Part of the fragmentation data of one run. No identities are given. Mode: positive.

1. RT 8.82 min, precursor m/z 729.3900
m/z (Th), I
295.7504, 38
429.2744, 34
499.3540, 22
545.5482, 49
613.2402, 130
614.3249, 137
637.3869, 21
669.3859, 1000
670.3870, 864
671.3008, 149
683.5997, 30
686.6368, 42
693.4764, 23
710.6395, 26
714.2230, 33

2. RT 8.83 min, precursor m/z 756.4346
m/z (Th), I
611.4416, 22
613.3062, 124
669.3380, 1000
670.3801, 113
696.6961, 34
697.6171, 22
704.5580, 26
707.2502, 31
707.9297, 28
713.5531, 118
723.4627, 20
738.4474, 34
739.4786, 39
740.4791, 44

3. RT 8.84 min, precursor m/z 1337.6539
m/z (Th), I
313.0837, 20
369.1619, 25
557.1681, 109
613.2408, 404
669.3149, 1000

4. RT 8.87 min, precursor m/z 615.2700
m/z (Th), I
175.0159, 41
181.0260, 174
182.0294, 56
183.0302, 39
189.0310, 86
190.0344, 40
227.0467, 90
228.0501, 52
229.0519, 23
239.0459, 25
245.0936, 86
246.0968, 74
247.0996, 34
257.0565, 25
258.0602, 21
283.1092, 103
284.1126, 111
285.1148, 76
298.1271, 28
313.1196, 657
314.1234, 856
315.1255, 664
328.1389, 23
369.1824, 158
370.1856, 262
371.1881, 329
502.1472, 52
503.1500, 104
558.2102, 252
559.2118, 1000
615.2749, 411

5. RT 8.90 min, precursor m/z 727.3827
m/z (Th), I
435.4987, 63
669.3884, 1000
670.0901, 61

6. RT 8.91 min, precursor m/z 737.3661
m/z (Th), I
181.0259, 54
245.0934, 44
283.1100, 70
313.1196, 208
361.1544, 27
369.1823, 530
546.2578, 77
547.2583, 30
557.2065, 415
613.2687, 1000
669.3311, 702
720.2566, 36

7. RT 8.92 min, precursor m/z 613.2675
m/z (Th), I
175.0155, 20
181.0260, 71
189.0310, 44
227.0468, 53
239.0468, 22
245.0938, 91
257.0573, 21
283.1091, 133
297.1247, 26
313.1197, 1000
327.1357, 30
369.1824, 287
501.1439, 85
557.2064, 819
613.2684, 385

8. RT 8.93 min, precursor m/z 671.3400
m/z (Th), I
181.0259, 244
182.0295, 62
183.0299, 26
189.0311, 37
227.0464, 30
228.0501, 21
245.0941, 85
246.0969, 44
283.1091, 108
284.1127, 91
285.1154, 22
313.1198, 247
314.1233, 230
315.1254, 93
340.1741, 24
354.1917, 24
369.1823, 605
370.1856, 940
371.1881, 461
384.2037, 25
502.1463, 33
503.1490, 29
557.2046, 121
558.2095, 513
559.2117, 471
613.2662, 90
614.2719, 777
615.2752, 1000
671.3384, 582

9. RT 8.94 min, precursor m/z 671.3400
m/z (Th), I
369.1947, 51
370.1950, 61
371.1864, 31
558.2308, 72
559.2056, 58
613.3928, 134
614.3251, 1000
615.2402, 930
615.8491, 27

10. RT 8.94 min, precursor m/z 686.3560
m/z (Th), I
627.4180, 22
630.4598, 24
668.6516, 142
669.3083, 1000

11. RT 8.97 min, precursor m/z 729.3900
m/z (Th), I
613.3250, 65
614.3048, 76
644.6257, 52
669.4430, 485
670.4007, 1000
671.4691, 411
691.4456, 32
699.3336, 44
700.6656, 23
711.6448, 69

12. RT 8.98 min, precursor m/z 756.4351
m/z (Th), I
320.1217, 25
442.4142, 32
477.2722, 23
537.5926, 27
538.3981, 84
590.5829, 25
604.7879, 22
613.4116, 76
615.4572, 28
655.3632, 23
658.6116, 29
669.3461, 1000
671.5399, 30
672.3801, 43
674.5773, 23
683.3155, 32
684.5461, 23
691.4459, 22
693.6219, 29
694.4174, 26
695.9438, 70
696.8666, 105
697.5706, 99
698.5177, 95
699.2367, 36
707.3931, 87
712.2619, 54
713.5593, 67
719.7620, 22
720.3967, 31
721.6898, 29
724.5039, 54
737.5523, 36
739.7487, 31
742.6747, 45
746.7111, 64

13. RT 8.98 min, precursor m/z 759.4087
m/z (Th), I
115.1428, 32
127.0160, 94
164.7923, 38
173.7888, 32
184.0718, 59
189.0310, 60
197.0573, 68
227.0681, 474
241.0616, 106
245.0936, 203
344.1184, 31
363.1718, 112
401.2085, 1000
405.4174, 33
419.2346, 93
438.3256, 33
469.8063, 36
519.3779, 32
557.1860, 63
575.3496, 359
591.3782, 33
691.3126, 104
701.3600, 239
703.6497, 36

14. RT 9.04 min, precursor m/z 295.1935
m/z (Th), I
83.0494, 111
109.1413, 63
123.1179, 58
125.1158, 120
137.0916, 73
139.1425, 32
141.1627, 32
142.1834, 38
146.9792, 59
149.1189, 63
153.1351, 48
163.1201, 71
165.2059, 138
179.0588, 32
183.0731, 106
193.2354, 86
197.1467, 36
199.2256, 108
206.9976, 370
211.1999, 64
221.2570, 122
225.1323, 175
235.2573, 259
237.2770, 81
239.2120, 118
245.2485, 150
249.2579, 40
252.2272, 334
253.1376, 76
259.1185, 156
263.1893, 802
266.8974, 64
276.0697, 53
277.2491, 1000
278.1887, 226

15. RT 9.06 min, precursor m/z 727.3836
m/z (Th), I
184.1483, 24
383.3732, 26
471.1064, 23
573.5098, 36
603.5565, 26
667.4608, 127
668.5853, 158
669.4773, 1000
683.2879, 21
684.4139, 36
691.1735, 21
695.3693, 42
698.4194, 28
709.5306, 87
710.6777, 47

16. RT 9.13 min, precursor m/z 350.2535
m/z (Th), I
115.0937, 150
117.0729, 38
133.1043, 60
135.0837, 34
143.0887, 150
144.1203, 20
171.1199, 1000
218.1571, 79
350.2543, 99

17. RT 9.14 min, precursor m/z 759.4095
m/z (Th), I
184.0734, 57
189.0316, 46
241.0629, 107
245.0936, 198
283.2638, 37
301.1555, 27
371.1985, 42
401.2086, 1000
416.1753, 70
419.1739, 27
649.4061, 22
701.3588, 136

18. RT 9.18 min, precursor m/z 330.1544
m/z (Th), I
73.0807, 159
95.0839, 49
125.1129, 61
130.1563, 59
145.1730, 321
178.2017, 47
186.0450, 1000
187.0844, 278
187.8583, 58
194.1475, 83
199.8796, 65
207.1195, 249
209.1495, 124
211.8707, 79
213.2273, 159
220.1767, 68
239.2613, 59
245.1400, 53
253.1142, 64
254.1005, 146
255.2347, 58
256.3166, 150
258.1657, 268
260.1498, 50
268.2722, 719
270.2555, 877
272.1215, 242
273.0095, 150
284.8741, 94
286.7380, 196
287.9955, 126
289.2986, 205
294.0961, 226
295.0598, 150
313.2664, 373

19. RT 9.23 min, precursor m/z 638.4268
m/z (Th), I
165.0312, 124
166.0348, 22
184.0735, 58
241.0626, 47
242.0659, 24
297.1252, 76
298.1284, 55
353.1880, 513
354.1913, 613
525.2186, 69
526.2224, 217
581.2811, 156
582.2841, 1000

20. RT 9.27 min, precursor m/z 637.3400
m/z (Th), I
165.0311, 23
241.0625, 17
297.1253, 27
353.1879, 375
525.1525, 13
525.2220, 78
581.2097, 38
581.2831, 539
637.3419, 1000

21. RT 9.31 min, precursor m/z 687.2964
m/z (Th), I
147.1170, 21
198.9923, 199
239.0469, 25
245.0938, 21
331.0863, 252
387.1488, 692
519.1101, 155
575.1724, 818
631.2350, 1000
687.2975, 236

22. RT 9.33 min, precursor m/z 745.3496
m/z (Th), I
184.1401, 25
454.4634, 23
578.9421, 22
602.4451, 51
659.9244, 39
660.8666, 32
677.3279, 23
685.4324, 103
686.6442, 59
687.3602, 86
688.2181, 71
689.3924, 102
701.5566, 385
702.5868, 1000
703.2151, 29
708.0823, 22
709.1045, 46
726.5469, 108
727.5295, 308
728.5975, 180

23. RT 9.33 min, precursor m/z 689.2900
m/z (Th), I
147.1170, 24
198.9922, 59
200.9891, 160
239.0470, 26
331.0863, 42
332.0898, 44
333.0834, 198
387.1490, 91
388.1523, 133
389.1464, 589
520.1135, 31
521.1080, 132
575.1735, 43
576.1758, 164
577.1713, 758
631.2329, 22
632.2383, 200
633.2339, 1000
689.2968, 249

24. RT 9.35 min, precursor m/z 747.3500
m/z (Th), I
183.9913, 138
352.9041, 119
433.1094, 65
469.3062, 112
493.8586, 66
541.1835, 71
547.4750, 91
613.1614, 85
616.2972, 84
619.4245, 64
625.5051, 82
631.2753, 127
642.6978, 75
643.4374, 89
646.2527, 68
656.5596, 99
661.5865, 82
662.5587, 172
663.2419, 69
673.6788, 118
679.3185, 90
687.2462, 916
688.2754, 824
689.2983, 381
690.3827, 79
703.2290, 924
704.4493, 374
711.2288, 218
714.5505, 85
716.3833, 80
717.2499, 137
718.7076, 91
728.5024, 326
729.5639, 1000
730.3450, 578
739.1232, 187

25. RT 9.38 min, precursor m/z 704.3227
m/z (Th), I
403.3545, 21
631.2441, 28
645.6813, 40
686.3506, 37
687.3602, 1000

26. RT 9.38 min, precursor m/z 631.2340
m/z (Th), I
198.9922, 122
239.0468, 47
275.0237, 40
331.0862, 902
387.1488, 256
519.1101, 242
575.1724, 1000
631.2349, 268

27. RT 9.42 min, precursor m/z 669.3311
m/z (Th), I
165.0311, 66
181.0260, 43
195.0418, 1000
229.0989, 33
245.0939, 54
283.1100, 30
307.1098, 48
313.1199, 79
363.1721, 136
369.1844, 264
385.2138, 82
419.2355, 27
501.1439, 54
557.2068, 567
613.2689, 610
669.3306, 197

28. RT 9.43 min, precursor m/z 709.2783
m/z (Th), I
463.1654, 10
651.3213, 201
659.2854, 6
709.2795, 1000

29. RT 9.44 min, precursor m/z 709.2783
m/z (Th), I
651.3538, 1000
652.3605, 89
659.3007, 122
678.4663, 48
679.4379, 26

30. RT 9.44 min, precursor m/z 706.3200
m/z (Th), I
101.9583, 82
107.8692, 93
123.0205, 93
123.1138, 75
150.1261, 83
184.0730, 1000
220.9138, 83
229.9036, 78
231.0334, 78
289.2737, 99
296.8948, 74
365.1800, 94
502.3482, 89
512.8918, 87
627.9160, 88
628.3826, 83
692.3644, 91

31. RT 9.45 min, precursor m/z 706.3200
m/z (Th), I
184.0706, 71
372.3311, 24
380.6735, 21
547.5123, 32
576.2886, 50
577.3057, 122
621.1207, 84
622.1523, 46
630.1784, 24
632.2933, 21
633.3488, 74
645.6426, 35
646.3440, 55
647.4749, 79
648.4789, 91
649.2231, 35
662.5728, 21
663.5528, 228
669.4875, 30
670.8353, 45
674.5942, 59
687.7340, 70
689.2538, 1000

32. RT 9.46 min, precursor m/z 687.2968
m/z (Th), I
198.9922, 208
239.0469, 25
331.0862, 262
387.1487, 687
519.1099, 152
575.1724, 795
631.2348, 1000
687.2974, 231

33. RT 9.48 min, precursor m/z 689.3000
m/z (Th), I
184.0733, 24
198.9919, 58
200.9889, 186
239.0462, 34
331.0854, 35
332.0898, 43
333.0831, 205
387.1490, 95
388.1519, 126
389.1460, 606
520.1114, 28
521.1073, 143
575.1763, 29
576.1753, 156
577.1710, 761
632.2378, 182
633.2336, 1000
689.2965, 231

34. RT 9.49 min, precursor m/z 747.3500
m/z (Th), I
177.0561, 44
183.9157, 43
327.2326, 45
386.2312, 95
400.0336, 72
519.7490, 44
547.3246, 126
617.5207, 50
631.0936, 85
641.6786, 58
651.4771, 89
662.4100, 174
663.0909, 223
678.2302, 37
686.2400, 193
687.3646, 176
688.7621, 149
689.6386, 166
690.6614, 160
691.5087, 68
697.0507, 50
703.6613, 185
704.7321, 167
705.4974, 44
709.3666, 51
711.0811, 139
716.6725, 43
717.5057, 63
723.0955, 44
725.0900, 51
729.3954, 860
730.3809, 1000
731.2885, 81
738.0851, 46
738.9806, 186
739.6070, 132

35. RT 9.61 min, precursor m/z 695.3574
m/z (Th), I
184.0316, 1000
184.9498, 71
361.4309, 26
364.6710, 22
365.3264, 29
457.2529, 79
464.3512, 21
552.2975, 20
560.3624, 23
610.1868, 67
621.4183, 84
632.2609, 74
635.3103, 112
637.3671, 248
638.4189, 42
651.5245, 20
659.3238, 59
663.5498, 45
665.2903, 29
677.3848, 172

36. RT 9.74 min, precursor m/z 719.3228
m/z (Th), I
189.0313, 93
231.0187, 22
241.0628, 111
245.0940, 203
277.0394, 30
363.1129, 48
419.1749, 1000

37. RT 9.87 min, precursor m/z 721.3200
m/z (Th), I
184.0732, 85
189.0310, 135
241.0624, 138
242.0661, 22
245.0936, 283
246.0968, 44
279.0357, 28
365.1091, 38
419.1743, 255
420.1780, 340
421.1723, 1000

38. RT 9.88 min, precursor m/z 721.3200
m/z (Th), I
419.1323, 174
420.1835, 245
421.1389, 1000
422.0033, 31
663.3973, 34
664.2850, 59
665.2633, 222

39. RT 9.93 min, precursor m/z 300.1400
m/z (Th), I
90.0911, 7
255.2318, 108
300.1444, 1000

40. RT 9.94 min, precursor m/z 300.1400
m/z (Th), I
72.0984, 393
168.1074, 27
240.1561, 22
255.2776, 1000
282.2414, 63
283.2649, 187

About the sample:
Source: Homo sapiens
Mass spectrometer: LTQ Velos ETD
Run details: clinical group: reference population (no known metabolic disease); method: lipidomics LC-MS/MS positive mode; material: cerebrospinal fluid
Project: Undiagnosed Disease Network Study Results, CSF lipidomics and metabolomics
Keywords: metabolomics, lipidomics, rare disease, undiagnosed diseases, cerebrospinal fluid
